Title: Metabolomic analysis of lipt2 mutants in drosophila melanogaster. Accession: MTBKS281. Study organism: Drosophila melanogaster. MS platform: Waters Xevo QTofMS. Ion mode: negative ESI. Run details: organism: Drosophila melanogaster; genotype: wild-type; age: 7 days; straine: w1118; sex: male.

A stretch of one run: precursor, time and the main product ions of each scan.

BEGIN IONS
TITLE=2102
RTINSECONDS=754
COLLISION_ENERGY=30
59.01 999
67.82 74
73.03 148
74.95 141
91.06 555
92.93 481
94.92 185
100.94 296
101.02 403
102.95 148
103.48 74
107.05 111
108.59 74
108.90 185
109.06 111
110.90 259
112.99 111
126.99 196
127.02 111
132.95 111
135.04 777
136.05 222
139.12 111
141.02 555
142.03 111
146.97 111
155.07 111
157.00 148
163.06 111
168.85 185
182.09 111
217.04 111
245.06 111
318.71 148
506.57 111
608.78 111
END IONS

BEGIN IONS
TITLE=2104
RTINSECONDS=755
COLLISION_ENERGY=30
59.01 999
85.03 138
87.00 114
89.01 103
91.06 501
92.93 241
94.93 413
100.04 136
100.93 138
102.96 276
107.05 103
108.91 172
110.91 151
112.90 103
112.99 138
116.96 141
125.06 103
126.99 207
132.94 103
135.04 922
136.24 103
140.10 103
141.02 310
142.97 241
156.99 161
157.11 103
162.83 103
170.15 103
193.02 103
194.11 103
217.05 138
258.77 103
272.10 103
293.08 103
558.88 103
766.09 103
END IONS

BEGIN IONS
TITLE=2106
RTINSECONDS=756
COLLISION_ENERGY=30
54.83 61
56.39 61
59.01 999
61.32 61
72.44 61
72.94 122
85.03 91
91.06 388
92.93 377
94.93 152
100.94 122
101.03 212
101.93 91
102.96 152
107.05 91
108.90 244
110.90 213
112.99 152
116.97 244
127.00 183
130.95 91
135.04 549
148.97 91
151.04 91
156.99 152
161.03 91
181.08 91
217.01 71
217.05 91
219.05 91
300.75 91
332.71 91
377.09 91
606.47 91
766.11 141
930.23 91
END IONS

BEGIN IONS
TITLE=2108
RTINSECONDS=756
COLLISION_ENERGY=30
59.02 999
71.01 136
73.03 200
91.06 120
92.93 440
94.93 440
99.04 120
100.94 120
101.02 435
102.84 80
102.96 120
104.96 120
105.06 80
107.04 120
108.89 120
109.77 80
110.90 272
111.08 80
112.90 160
112.99 160
116.97 120
118.92 120
122.06 80
123.02 80
123.09 120
127.62 80
135.05 303
141.02 534
157.00 120
188.60 80
245.01 120
249.12 120
311.14 160
346.06 120
700.47 120
906.37 120
END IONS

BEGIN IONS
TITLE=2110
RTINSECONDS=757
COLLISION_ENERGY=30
58.16 88
59.01 999
62.33 88
68.84 88
70.95 132
73.03 175
74.94 132
89.02 219
92.93 395
94.93 219
96.04 132
100.93 132
101.03 527
102.95 175
107.05 219
108.89 175
108.92 132
110.90 417
111.08 132
112.99 132
118.93 132
127.00 439
134.83 132
135.05 527
137.11 132
138.04 132
141.02 702
142.98 263
153.01 132
157.00 175
181.08 175
182.10 175
217.05 132
266.95 132
300.75 132
394.65 132
END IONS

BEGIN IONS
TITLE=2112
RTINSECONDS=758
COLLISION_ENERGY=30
55.46 88
59.01 999
68.99 219
70.95 132
71.01 132
71.39 88
85.03 175
87.04 132
91.06 219
92.93 614
94.93 132
101.03 640
102.96 351
107.05 251
108.91 307
110.91 286
111.09 132
112.98 263
116.93 88
116.97 175
118.93 132
126.09 88
127.00 439
127.86 88
128.74 88
130.94 156
132.95 219
133.00 132
135.04 263
139.11 175
141.01 175
142.97 219
156.99 263
161.02 132
217.01 175
642.45 175
END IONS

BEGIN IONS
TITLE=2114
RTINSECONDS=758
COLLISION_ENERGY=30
59.01 999
70.95 115
71.02 115
78.96 115
82.83 77
89.03 154
91.02 115
92.93 384
94.92 261
100.93 236
101.03 307
102.95 192
103.03 154
104.95 154
108.90 423
110.90 154
110.97 77
112.90 77
113.05 115
116.96 119
127.00 154
135.05 115
139.10 115
141.02 461
142.98 154
146.97 115
156.10 154
156.99 154
161.03 160
181.06 115
197.81 115
217.05 115
233.04 115
239.09 82
297.14 115
618.64 115
END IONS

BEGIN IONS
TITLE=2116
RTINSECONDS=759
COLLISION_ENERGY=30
55.23 71
59.01 999
68.99 107
73.03 107
87.01 107
89.03 107
91.05 107
92.93 480
94.92 143
100.93 143
101.02 500
102.96 192
104.68 71
107.17 71
108.90 250
110.90 529
111.09 107
116.96 107
127.00 214
128.95 107
130.95 107
132.95 107
141.02 928
154.12 107
156.99 143
179.06 178
181.08 143
187.07 107
208.99 107
217.06 107
257.10 143
297.12 107
341.12 250
866.15 107
878.42 143
888.42 107
END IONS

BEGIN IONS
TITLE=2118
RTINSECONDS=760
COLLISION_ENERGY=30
59.02 999
70.95 245
73.03 107
85.03 107
89.03 143
91.06 125
92.93 392
94.92 285
97.02 107
100.07 107
100.93 194
101.02 364
102.96 214
108.90 428
110.90 250
112.99 255
116.98 144
118.93 107
118.99 107
127.01 250
130.94 143
135.95 107
136.88 107
137.05 107
141.02 428
145.08 107
156.99 107
171.09 143
181.08 143
878.37 214
878.90 178
887.40 606
887.90 428
888.42 321
906.86 143
907.36 143
END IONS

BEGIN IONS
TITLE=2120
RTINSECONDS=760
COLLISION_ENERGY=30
59.02 999
70.95 97
85.03 161
89.02 226
92.93 290
94.93 161
97.01 97
99.92 97
100.94 161
101.02 644
102.96 161
108.90 258
110.90 197
118.93 97
125.11 129
127.00 161
141.02 298
142.97 97
156.99 212
157.08 97
157.13 109
160.84 129
210.11 97
225.17 244
243.17 161
625.26 97
878.41 258
878.90 387
879.41 193
887.40 806
887.90 860
888.39 580
888.91 161
898.37 193
906.38 419
906.85 258
END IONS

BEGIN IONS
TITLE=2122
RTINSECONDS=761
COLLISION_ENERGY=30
59.02 456
70.95 87
92.93 247
94.93 202
96.92 65
98.03 87
100.93 87
101.02 348
102.96 130
103.04 65
104.95 65
108.90 152
110.89 65
127.00 130
141.02 166
142.97 152
157.14 109
167.09 67
225.12 74
225.16 139
243.17 174
441.22 109
877.50 87
878.42 174
878.91 326
879.38 152
887.39 999
887.90 977
888.41 367
888.91 152
889.37 84
898.40 130
898.84 130
906.38 354
906.90 282
907.39 174
END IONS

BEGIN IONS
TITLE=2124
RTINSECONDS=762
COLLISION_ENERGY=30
59.02 493
71.01 53
85.02 70
89.03 53
92.93 166
94.92 135
99.93 70
100.93 106
101.02 458
102.95 88
108.90 176
110.90 106
112.98 70
116.97 88
116.99 53
127.00 136
141.02 200
169.04 70
225.16 176
243.17 158
878.40 264
878.84 229
879.42 176
879.88 88
887.40 999
887.89 980
888.41 475
888.89 194
889.39 106
898.39 83
898.89 88
906.37 229
906.88 352
907.38 141
925.38 70
925.81 70
END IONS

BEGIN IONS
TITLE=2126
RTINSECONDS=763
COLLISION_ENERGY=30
59.02 833
92.93 95
94.93 190
97.07 71
100.93 95
101.02 833
102.95 201
108.90 166
111.07 95
112.99 119
116.97 146
118.93 119
127.00 79
132.95 95
141.01 241
141.03 159
157.14 143
158.12 119
167.05 95
192.10 119
225.16 380
243.16 190
878.38 380
878.90 239
879.35 119
887.40 999
887.92 699
888.39 214
888.91 119
898.44 95
898.90 95
906.38 262
906.88 258
907.40 143
907.90 119
916.36 95
END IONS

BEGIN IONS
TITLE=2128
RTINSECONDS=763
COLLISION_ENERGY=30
59.01 870
73.03 161
89.02 161
92.93 580
94.93 161
96.96 97
97.07 129
99.92 193
100.04 129
100.93 230
101.02 999
102.96 161
103.04 129
108.90 258
110.90 161
112.99 129
117.02 173
127.00 322
141.02 313
142.96 129
157.14 193
158.12 354
192.10 318
199.19 161
225.17 258
341.12 193
878.41 193
878.91 322
879.41 193
887.38 612
887.89 806
888.41 644
898.89 161
906.36 258
906.87 129
925.87 129
END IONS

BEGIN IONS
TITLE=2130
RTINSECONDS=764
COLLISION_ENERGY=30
59.01 879
69.00 133
70.95 100
71.02 200
87.01 133
89.02 166
92.02 100
92.92 246
94.93 333
99.05 100
100.05 100
100.93 213
101.02 999
102.95 133
104.95 100
108.91 300
110.90 133
112.98 233
118.93 200
127.00 233
130.95 169
141.02 233
158.12 699
159.12 166
163.07 133
181.07 200
192.10 266
225.16 211
878.40 233
878.93 138
887.40 633
887.91 599
888.41 533
888.88 200
906.38 366
906.88 233
END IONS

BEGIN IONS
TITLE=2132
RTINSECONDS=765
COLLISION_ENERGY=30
59.02 999
71.01 154
73.04 115
92.93 552
94.92 115
100.93 312
101.02 730
102.96 192
104.96 154
108.90 269
110.90 223
112.99 192
115.03 154
116.97 192
118.98 115
126.99 346
130.94 115
132.94 115
135.04 115
141.02 527
155.07 192
156.11 154
156.99 154
157.14 230
158.12 653
169.08 205
192.09 154
209.07 154
878.37 192
887.40 577
887.91 538
888.37 192
888.92 230
906.37 192
906.89 154
907.32 154
END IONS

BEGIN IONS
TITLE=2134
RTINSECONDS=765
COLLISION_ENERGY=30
59.01 999
60.02 103
65.46 69
70.95 111
92.93 344
94.93 172
100.93 344
101.03 655
102.96 172
103.02 138
104.95 172
105.12 69
105.28 69
108.91 103
110.02 69
110.44 69
112.99 120
116.97 241
117.01 69
118.93 69
120.93 103
121.03 103
125.05 138
127.01 138
128.03 103
128.96 103
131.05 69
141.02 448
142.98 103
150.07 138
156.99 172
158.12 689
162.97 103
315.25 103
887.41 276
887.89 174
END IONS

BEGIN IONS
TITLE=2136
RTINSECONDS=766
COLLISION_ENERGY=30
59.01 999
87.00 114
89.02 114
92.93 726
94.93 152
96.04 114
100.06 114
100.94 190
101.02 554
102.96 380
104.96 114
107.04 116
108.90 380
110.91 194
112.98 190
116.97 152
118.93 190
121.03 114
126.99 304
128.11 114
129.10 162
129.97 114
130.95 152
141.01 456
142.98 193
149.02 129
155.12 114
156.99 184
158.12 575
170.07 114
192.10 228
217.05 152
225.16 228
316.73 152
887.41 152
888.39 190
END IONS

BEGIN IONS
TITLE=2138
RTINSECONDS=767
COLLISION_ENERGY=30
56.32 64
59.01 999
71.02 193
85.02 97
92.93 580
94.93 129
97.03 97
99.92 97
100.93 165
101.03 297
102.96 226
110.90 258
111.08 97
112.99 129
116.92 97
116.97 193
118.92 129
120.92 129
122.06 97
122.10 97
127.01 171
128.96 226
130.95 97
141.02 387
142.97 129
156.99 161
158.11 193
169.09 161
181.08 97
192.10 170
209.08 68
225.15 97
233.05 97
258.76 129
341.10 97
887.41 161
END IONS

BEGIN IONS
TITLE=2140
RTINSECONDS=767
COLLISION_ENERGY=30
57.04 54
59.02 999
70.94 81
73.03 135
86.07 81
90.46 54
92.93 270
94.93 135
98.02 81
99.25 81
99.92 81
100.93 81
101.03 169
102.96 135
104.95 54
105.02 54
107.06 81
108.91 108
109.94 54
110.90 189
111.00 54
112.90 108
112.98 291
116.97 135
124.11 81
126.11 54
127.01 108
141.01 210
142.98 81
158.12 108
181.06 81
192.11 131
206.23 81
280.78 81
310.83 81
808.11 162
END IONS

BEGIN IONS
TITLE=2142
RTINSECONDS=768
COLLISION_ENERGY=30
59.01 999
73.03 202
78.92 121
87.01 121
92.93 232
94.92 282
100.94 323
101.04 121
102.96 161
108.91 242
110.90 242
110.94 121
111.08 81
112.10 81
112.90 81
112.99 121
118.93 242
118.97 121
119.04 161
120.94 81
127.01 382
130.94 121
132.95 121
141.02 323
142.98 161
144.97 121
146.18 81
146.98 81
157.00 202
160.84 121
168.09 121
178.44 81
181.06 161
192.10 161
198.43 81
247.03 121
END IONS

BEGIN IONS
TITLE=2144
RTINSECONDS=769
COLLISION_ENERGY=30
59.01 999
63.52 83
70.95 125
73.03 416
87.00 125
89.02 333
91.50 83
92.93 612
94.92 250
99.93 125
100.93 208
101.03 247
101.93 125
102.95 541
104.95 125
108.03 125
108.90 375
110.90 250
112.99 208
115.04 208
119.04 125
120.93 125
124.11 208
125.05 166
127.01 144
129.09 95
132.96 166
141.02 666
142.98 125
168.11 166
181.07 166
213.18 125
256.16 125
258.75 125
557.37 125
752.34 125
END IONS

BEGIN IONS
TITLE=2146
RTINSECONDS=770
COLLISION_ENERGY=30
55.43 69
56.36 69
59.02 999
71.02 103
72.94 138
73.03 379
92.93 429
94.92 138
96.95 138
100.93 246
101.02 172
102.97 138
108.90 276
110.90 186
111.09 69
112.90 69
112.98 172
116.94 69
116.97 172
118.79 69
124.08 96
124.12 103
126.99 172
131.08 103
132.94 207
135.03 103
141.02 460
142.97 138
156.99 167
217.06 103
243.18 103
302.74 103
316.72 103
318.74 138
653.22 103
958.30 103
END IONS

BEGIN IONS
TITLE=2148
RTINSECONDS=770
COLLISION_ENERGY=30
59.01 999
73.03 413
78.58 103
84.04 103
86.05 103
87.01 103
92.93 207
94.93 276
96.93 103
100.94 207
101.03 172
102.96 241
104.96 138
108.90 207
110.90 241
111.08 138
112.98 138
116.97 222
118.93 207
118.97 138
124.12 207
127.00 395
128.95 103
129.97 103
130.94 103
132.94 103
134.89 103
141.02 379
157.00 138
158.13 103
168.11 172
169.04 103
181.07 172
185.10 103
190.05 103
206.07 103
END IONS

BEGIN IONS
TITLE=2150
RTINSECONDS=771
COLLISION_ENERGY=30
59.01 999
73.03 303
83.02 101
87.01 147
92.93 438
94.93 303
100.93 404
101.02 236
102.95 371
104.95 101
108.91 337
110.60 67
110.90 337
112.98 101
116.97 135
118.94 168
124.11 168
124.50 67
127.01 101
127.08 67
128.11 67
128.95 168
137.90 67
137.97 67
141.01 371
142.99 135
156.99 236
158.12 101
160.84 101
168.10 168
190.02 101
206.11 101
212.95 101
602.84 101
644.55 101
888.48 101
END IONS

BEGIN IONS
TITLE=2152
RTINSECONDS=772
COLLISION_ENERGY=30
57.10 74
59.02 999
71.01 148
71.11 74
72.94 113
73.03 297
92.93 296
94.93 333
96.92 111
100.08 111
100.85 74
100.94 350
101.02 259
102.95 222
108.90 185
110.90 185
112.90 111
112.98 185
113.07 74
115.04 111
116.98 111
118.93 111
119.05 111
127.00 111
132.94 148
141.02 568
142.99 131
156.98 111
158.12 111
168.10 111
182.07 111
207.04 111
217.01 111
332.27 111
883.51 111
986.20 111
END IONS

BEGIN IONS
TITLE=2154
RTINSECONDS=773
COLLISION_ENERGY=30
59.02 999
72.94 110
73.03 82
83.23 55
92.93 439
94.92 265
100.93 110
101.02 192
102.96 82
107.04 82
108.90 137
110.90 192
112.99 110
113.09 55
115.01 55
116.97 137
117.03 55
117.72 55
117.94 55
118.92 55
118.98 55
124.12 55
125.06 82
127.00 267
132.95 165
136.42 55
141.02 220
143.28 55
144.96 82
156.99 192
158.11 82
182.10 82
233.05 110
240.79 82
263.02 137
492.39 82
END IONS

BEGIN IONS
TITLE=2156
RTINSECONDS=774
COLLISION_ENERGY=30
55.64 69
59.01 999
73.03 103
85.03 138
87.01 172
92.93 241
94.93 241
100.94 310
101.03 138
102.97 196
108.91 241
110.90 200
112.98 103
116.97 172
118.93 172
120.93 103
125.74 69
127.00 301
127.38 69
128.11 69
128.35 69
130.95 138
132.94 69
141.01 276
142.97 207
156.10 172
156.99 207
157.14 159
181.07 138
188.92 103
192.10 103
198.14 103
243.15 138
258.78 103
265.03 103
886.90 103
END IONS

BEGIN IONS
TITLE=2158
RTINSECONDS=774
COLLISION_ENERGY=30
59.01 999
65.42 61
71.01 151
72.95 91
74.35 61
87.05 272
89.03 91
92.93 182
94.93 212
100.93 242
101.02 91
104.27 61
104.96 121
108.90 212
110.90 176
112.98 286
116.97 91
118.93 151
119.03 91
127.01 190
128.95 121
130.94 212
141.02 424
142.97 91
156.99 182
160.84 114
164.89 91
168.10 91
181.08 91
260.38 91
320.81 91
618.57 91
674.45 91
887.90 91
906.59 91
938.31 91
END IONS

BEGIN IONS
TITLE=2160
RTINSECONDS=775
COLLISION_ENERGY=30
50.24 136
59.02 999
65.47 91
83.05 106
87.01 136
87.05 227
89.02 175
92.93 454
94.92 636
100.08 136
100.93 318
101.02 236
102.96 182
108.90 409
110.90 227
112.98 136
115.44 91
115.69 91
116.97 156
118.92 136
118.94 207
125.05 182
126.99 318
132.95 136
141.01 454
142.98 272
146.95 136
154.09 136
156.10 136
156.99 409
181.08 182
184.09 136
217.05 136
244.80 136
264.01 136
354.90 136
END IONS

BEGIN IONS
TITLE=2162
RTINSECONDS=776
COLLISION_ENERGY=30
59.01 999
71.05 166
79.84 83
87.04 166
92.93 500
94.92 291
96.93 132
100.93 291
102.95 541
103.04 125
108.90 166
110.90 171
111.09 83
112.90 83
112.98 125
116.97 166
118.93 291
118.97 208
123.68 83
127.00 375
128.11 125
132.96 83
134.95 83
139.06 125
140.11 83
141.02 458
146.97 83
156.10 83
157.00 181
160.86 125
177.39 83
217.05 125
242.13 125
286.89 125
341.12 125
748.37 166
END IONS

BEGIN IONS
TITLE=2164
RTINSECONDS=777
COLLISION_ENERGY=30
57.42 70
59.02 999
60.01 105
70.95 105
87.01 105
87.05 105
89.02 105
92.93 628
94.93 105
96.92 105
98.03 105
100.94 349
101.92 105
102.96 105
108.90 174
110.90 237
112.99 279
115.01 105
116.97 174
117.01 97
118.94 105
127.01 185
130.94 174
132.94 140
141.01 497
153.09 105
156.99 244
160.85 122
181.08 105
217.06 105
224.13 146
242.11 105
302.75 140
377.08 105
412.82 105
490.52 105
END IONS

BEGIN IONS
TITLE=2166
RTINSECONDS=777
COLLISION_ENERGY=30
59.01 999
67.66 74
73.78 74
87.04 111
89.03 148
92.93 333
94.92 438
101.93 148
102.95 313
108.90 296
109.06 74
111.08 74
111.11 74
112.97 74
113.00 74
114.00 74
115.03 74
116.98 185
118.93 111
119.04 74
125.88 111
127.00 222
127.44 74
132.94 111
138.68 74
141.01 346
142.47 74
142.97 111
144.51 74
144.73 74
156.99 259
162.84 74
167.08 111
179.04 111
217.04 148
258.75 111
END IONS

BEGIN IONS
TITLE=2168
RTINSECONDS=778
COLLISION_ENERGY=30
55.46 62
58.86 62
59.02 999
70.95 125
85.03 94
89.02 219
92.93 406
94.92 187
99.68 62
100.93 375
101.03 121
102.96 305
103.04 62
107.05 95
108.91 144
109.07 62
110.90 125
112.98 94
115.65 62
116.97 125
117.58 62
118.94 125
119.03 94
121.04 62
127.00 125
130.95 125
138.02 94
141.02 312
152.06 94
156.99 94
164.84 94
181.07 187
233.04 94
242.80 94
318.74 94
341.12 94
END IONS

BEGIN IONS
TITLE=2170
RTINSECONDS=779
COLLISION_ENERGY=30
59.01 999
64.38 69
71.01 130
71.05 103
72.95 103
75.53 69
87.04 138
89.02 172
92.93 172
94.92 138
96.92 103
99.93 103
100.94 363
101.02 110
102.96 138
104.95 111
108.90 413
110.90 276
112.99 241
116.97 103
118.93 103
127.00 172
128.96 207
130.94 103
131.09 103
135.04 103
141.01 413
142.98 138
156.99 138
181.07 207
258.76 103
300.73 103
310.03 103
379.08 103
642.50 103
888.90 103
END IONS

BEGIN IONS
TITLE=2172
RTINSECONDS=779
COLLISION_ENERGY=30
59.01 999
59.76 109
70.94 163
71.02 163
72.94 271
83.76 109
91.59 109
92.93 543
94.92 217
97.54 109
99.72 109
100.93 489
101.02 354
102.61 163
102.96 385
104.95 326
105.03 109
108.90 217
110.90 359
112.98 326
114.11 163
116.93 109
116.97 109
118.93 163
127.01 271
130.94 163
132.33 109
132.94 163
135.44 109
141.02 684
142.91 109
154.08 163
156.08 163
156.99 326
181.08 270
186.91 163
END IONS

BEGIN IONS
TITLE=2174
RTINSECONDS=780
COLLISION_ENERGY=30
59.02 999
67.13 80
72.95 120
87.01 120
92.93 559
93.13 80
94.93 320
100.93 455
101.02 200
102.93 120
102.95 525
108.90 343
110.90 160
111.09 80
112.90 80
112.99 120
116.92 80
116.97 200
117.79 80
118.93 80
125.06 120
127.00 120
128.96 120
130.95 120
132.95 120
134.93 80
136.27 80
141.01 599
142.97 280
156.77 80
181.08 120
189.06 120
191.02 120
233.05 120
235.02 120
638.51 120
END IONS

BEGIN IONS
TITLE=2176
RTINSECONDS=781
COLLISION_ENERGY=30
59.02 999
70.29 64
70.95 97
92.93 483
93.05 97
94.92 387
100.93 280
101.03 97
102.95 161
108.90 258
110.90 226
112.99 193
114.02 117
116.97 97
122.06 64
125.06 191
127.00 329
127.03 105
132.94 64
134.90 64
135.04 97
137.09 64
140.11 97
141.01 387
142.02 64
142.97 129
145.06 64
155.08 97
156.11 97
156.99 97
160.85 97
190.03 129
233.05 129
235.07 129
406.64 97
481.74 97
END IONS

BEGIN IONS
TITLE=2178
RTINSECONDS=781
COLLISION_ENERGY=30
59.02 999
69.00 76
70.81 51
70.95 101
74.94 127
87.01 76
87.05 101
89.03 127
92.93 177
94.92 177
96.92 127
100.94 101
101.02 127
102.84 51
102.95 203
108.88 86
108.91 193
110.90 152
113.03 76
116.97 76
118.93 76
118.97 76
125.08 51
127.00 109
130.94 127
131.65 51
133.70 51
141.02 228
142.97 152
156.99 108
179.08 101
191.04 159
233.04 76
235.07 500
282.80 76
698.40 76
END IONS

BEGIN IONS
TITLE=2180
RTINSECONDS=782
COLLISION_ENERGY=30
59.02 999
59.75 71
60.02 143
61.49 71
70.95 107
89.03 143
92.93 250
93.03 143
94.92 357
99.93 107
100.05 107
100.94 266
101.02 107
102.96 143
107.06 107
108.91 321
110.90 357
112.99 321
116.97 178
117.01 71
118.93 214
119.04 107
122.07 107
123.03 143
127.00 357
130.95 178
132.95 250
141.02 571
163.06 107
181.06 107
189.03 107
191.03 250
217.04 107
235.06 749
236.06 107
686.36 107
END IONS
